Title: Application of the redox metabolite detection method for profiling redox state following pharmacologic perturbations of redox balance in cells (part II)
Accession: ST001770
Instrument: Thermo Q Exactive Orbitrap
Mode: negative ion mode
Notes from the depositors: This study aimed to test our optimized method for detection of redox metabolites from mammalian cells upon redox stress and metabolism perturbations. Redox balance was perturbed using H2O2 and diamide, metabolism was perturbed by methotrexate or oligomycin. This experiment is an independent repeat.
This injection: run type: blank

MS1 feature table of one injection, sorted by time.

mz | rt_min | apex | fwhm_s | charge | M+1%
190.975 | 10.03 | 2.3e4 | 11 | - | -
207.103 | 10.03 | 2.2e4 | 13 | - | -
292.906 | 10.03 | 2.0e4 | 9 | - | -
126.020 | 10.03 | 1.9e4 | 13 | - | -
165.030 | 10.03 | 1.6e4 | 9 | - | -
353.897 | 10.03 | 1.5e4 | 7 | - | -
285.906 | 10.03 | 1.5e4 | 4 | - | -
322.919 | 10.07 | 2.8e4 | 42 | - | -
255.901 | 10.07 | 2.3e4 | 7 | - | -
348.875 | 10.07 | 2.2e4 | 4 | - | -
207.012 | 10.07 | 1.9e4 | 11 | - | -
127.040 | 10.07 | 1.8e4 | 22 | - | -
308.882 | 10.07 | 1.7e4 | 9 | - | -
135.012 | 10.07 | 1.6e4 | 11 | - | -
251.165 | 10.07 | 1.5e4 | 8 | - | -
258.892 | 10.07 | 1.4e4 | 7 | - | -
200.174 | 10.10 | 3.5e4 | 226 | - | -
239.923 | 10.10 | 3.2e4 | 12 | - | -
282.903 | 10.10 | 2.1e4 | 7 | - | -
268.918 | 10.10 | 2.0e4 | 17 | - | -
322.884 | 10.10 | 1.8e4 | 4 | - | -
139.077 | 10.10 | 1.7e4 | 9 | - | -
145.014 | 10.14 | 2.3e4 | 24 | - | -
353.876 | 10.14 | 2.1e4 | 7 | - | -
333.880 | 10.14 | 2.1e4 | 9 | - | -
253.903 | 10.14 | 1.8e4 | 7 | - | -
298.157 | 10.14 | 1.6e4 | 17 | - | -
234.933 | 10.14 | 1.6e4 | 11 | - | -
254.926 | 10.18 | 3.6e4 | 60 | - | -
235.905 | 10.18 | 2.8e4 | 13 | - | -
155.072 | 10.18 | 2.5e4 | 17 | - | -
314.881 | 10.18 | 2.2e4 | 11 | - | -
262.153 | 10.18 | 2.0e4 | 13 | - | -
120.972 | 10.18 | 1.9e4 | 15 | - | -
500.815 | 10.18 | 1.9e4 | 7 | - | -
93.001 | 10.18 | 1.7e4 | 13 | - | -
250.921 | 10.18 | 1.7e4 | 9 | - | -
215.093 | 10.18 | 1.7e4 | 9 | - | -
227.129 | 10.18 | 1.6e4 | 26 | - | -
464.992 | 10.18 | 1.6e4 | 17 | - | -
